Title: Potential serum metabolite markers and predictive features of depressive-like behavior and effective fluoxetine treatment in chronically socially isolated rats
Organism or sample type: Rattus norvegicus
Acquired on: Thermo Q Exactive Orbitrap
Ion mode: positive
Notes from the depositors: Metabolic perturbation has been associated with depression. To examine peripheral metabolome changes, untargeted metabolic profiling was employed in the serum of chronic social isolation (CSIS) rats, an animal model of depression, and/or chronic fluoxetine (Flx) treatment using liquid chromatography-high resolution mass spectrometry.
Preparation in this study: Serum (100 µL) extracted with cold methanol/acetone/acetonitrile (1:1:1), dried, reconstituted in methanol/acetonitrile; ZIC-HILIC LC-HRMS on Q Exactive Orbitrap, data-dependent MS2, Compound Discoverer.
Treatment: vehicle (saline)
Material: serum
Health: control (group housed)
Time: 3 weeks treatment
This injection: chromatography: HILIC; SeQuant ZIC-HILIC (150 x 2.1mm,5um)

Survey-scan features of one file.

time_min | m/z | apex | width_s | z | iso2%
15.15 | 288.2023 | 9.1e4 | 13 | - | -
15.15 | 110.0711 | 8.7e4 | 16 | - | -
15.15 | 238.1089 | 5.1e4 | 115 | - | -
15.15 | 114.5582 | 4.9e4 | 62 | - | -
15.15 | 124.0237 | 4.2e4 | 49 | - | -
15.15 | 83.0803 | 4.2e4 | 43 | - | -
15.15 | 413.2649 | 2.7e4 | 59 | - | -
15.15 | 177.9957 | 2.5e4 | 66 | - | -
15.15 | 174.1121 | 2.5e4 | 102 | - | -
15.15 | 265.0148 | 2.5e4 | 49 | - | -
15.15 | 256.1748 | 2.2e4 | 62 | - | -
15.21 | 225.1228 | 3.7e5 | 20 | 1 | -
15.21 | 95.0437 | 2.5e4 | 53 | - | -
15.21 | 122.0598 | 2.4e4 | 125 | - | -
15.21 | 342.3355 | 2.0e4 | 72 | - | -
15.26 | 317.1812 | 2.1e5 | 20 | - | -
15.26 | 219.1335 | 1.9e5 | 13 | - | -
15.26 | 288.1182 | 9.1e4 | 16 | - | -
15.32 | 241.0305 | 1.1e6 | 16 | - | -
15.32 | 245.0376 | 5.2e5 | 16 | - | -
15.32 | 249.0447 | 4.0e5 | 16 | - | -
15.32 | 216.1450 | 3.7e5 | 13 | - | -
15.32 | 223.0742 | 2.1e5 | 16 | - | -
15.32 | 279.6854 | 2.0e5 | 20 | 2 | -
15.32 | 108.5761 | 1.4e5 | 16 | - | -
15.32 | 239.1384 | 1.0e5 | 13 | - | -
15.32 | 83.0517 | 7.7e4 | 20 | - | -
15.32 | 188.0702 | 2.6e4 | 66 | - | -
15.32 | 224.0648 | 2.4e4 | 108 | - | -
15.32 | 174.0814 | 2.3e4 | 98 | - | -
15.32 | 105.0738 | 2.1e4 | 76 | - | -
15.37 | 143.1176 | 8.8e5 | 13 | 1 | -
15.37 | 196.1532 | 7.3e5 | 13 | - | -
15.37 | 210.1208 | 3.6e5 | 13 | - | -
15.37 | 60.0446 | 2.3e5 | 36 | - | -
15.37 | 285.1185 | 1.8e5 | 13 | - | -
15.37 | 203.1387 | 1.5e5 | 16 | - | -
15.37 | 243.0263 | 8.1e4 | 13 | - | -
15.37 | 232.1027 | 8.0e4 | 13 | - | -
15.37 | 83.0401 | 4.9e4 | 65 | - | -
15.37 | 82.0132 | 2.1e4 | 20 | - | -
15.43 | 90.0548 | 1.4e6 | 36 | - | -
15.43 | 74.0599 | 5.9e5 | 26 | - | -
15.43 | 168.0765 | 3.2e5 | 26 | - | -
15.43 | 303.1653 | 5.4e4 | 13 | - | -
15.43 | 188.1268 | 4.4e4 | 20 | - | -
15.43 | 77.0911 | 3.0e4 | 92 | - | -
15.43 | 128.0617 | 2.5e4 | 115 | - | -
15.43 | 156.1016 | 2.3e4 | 59 | - | -
15.43 | 208.1327 | 2.1e4 | 20 | - | -
15.43 | 130.1224 | 2.0e4 | 23 | - | -
15.48 | 173.0781 | 2.7e5 | 128 | - | -
15.48 | 259.1393 | 1.8e5 | 13 | - | -
15.48 | 124.0886 | 1.6e5 | 56 | - | -
15.48 | 260.1962 | 8.4e4 | 16 | - | -
15.48 | 238.1112 | 6.4e4 | 131 | - | -
15.48 | 244.1286 | 5.9e4 | 13 | - | -
15.48 | 166.0540 | 4.7e4 | 23 | - | -
15.48 | 124.0584 | 4.4e4 | 214 | - | -
15.48 | 154.0495 | 4.1e4 | 231 | - | -
15.48 | 182.0089 | 2.8e4 | 105 | - | -
15.48 | 214.2525 | 2.4e4 | 102 | - | -
15.48 | 129.0737 | 1.9e4 | 26 | - | -
15.54 | 288.2022 | 8.0e5 | 13 | 1 | -
15.54 | 215.1133 | 9.4e4 | 13 | - | -
15.54 | 110.0599 | 9.1e4 | 121 | - | -
15.54 | 83.0680 | 5.5e4 | 26 | - | -
15.54 | 413.2648 | 3.0e4 | 29 | - | -
15.54 | 189.0462 | 2.9e4 | 121 | - | -
15.54 | 202.1070 | 2.6e4 | 118 | - | -
15.54 | 134.0710 | 2.1e4 | 59 | - | -
15.59 | 88.0755 | 1.0e6 | 43 | - | -
15.59 | 60.0558 | 4.7e5 | 52 | - | -
15.59 | 202.1546 | 6.6e4 | 23 | - | -
15.59 | 250.1771 | 6.5e4 | 39 | - | -
15.59 | 189.0729 | 5.9e4 | 26 | - | -
15.59 | 100.0721 | 3.8e4 | 62 | - | -
15.59 | 107.9666 | 2.6e4 | 29 | - | -
15.59 | 145.0969 | 2.4e4 | 98 | - | -
15.59 | 111.0438 | 2.1e4 | 29 | - | -
15.59 | 108.0573 | 2.0e4 | 59 | - | -
15.65 | 144.9819 | 7.4e5 | 43 | - | -
15.65 | 246.1442 | 3.9e5 | 20 | 1 | -
15.65 | 286.1754 | 2.2e5 | 26 | 1 | -
15.65 | 256.2992 | 1.2e5 | 385 | 1 | -
15.65 | 196.1805 | 8.7e4 | 13 | - | -
15.65 | 393.2964 | 6.4e4 | 43 | - | -
15.65 | 299.1821 | 3.2e4 | 62 | - | -
15.65 | 195.9931 | 2.1e4 | 23 | - | -
15.65 | 106.0860 | 2.1e4 | 26 | - | -
15.70 | 61.0398 | 1.0e6 | 131 | - | -
15.70 | 304.1607 | 8.7e5 | 13 | 1 | -
15.70 | 74.0599 | 6.0e5 | 26 | - | -
15.70 | 150.0548 | 3.2e4 | 115 | - | -
15.70 | 127.0863 | 2.5e4 | 134 | - | -
15.70 | 187.1260 | 2.2e4 | 33 | - | -
15.70 | 152.1068 | 2.2e4 | 112 | - | -
15.70 | 117.1020 | 2.0e4 | 29 | - | -
15.70 | 172.1328 | 1.9e4 | 95 | - | -
15.76 | 210.1208 | 2.9e5 | 20 | - | -
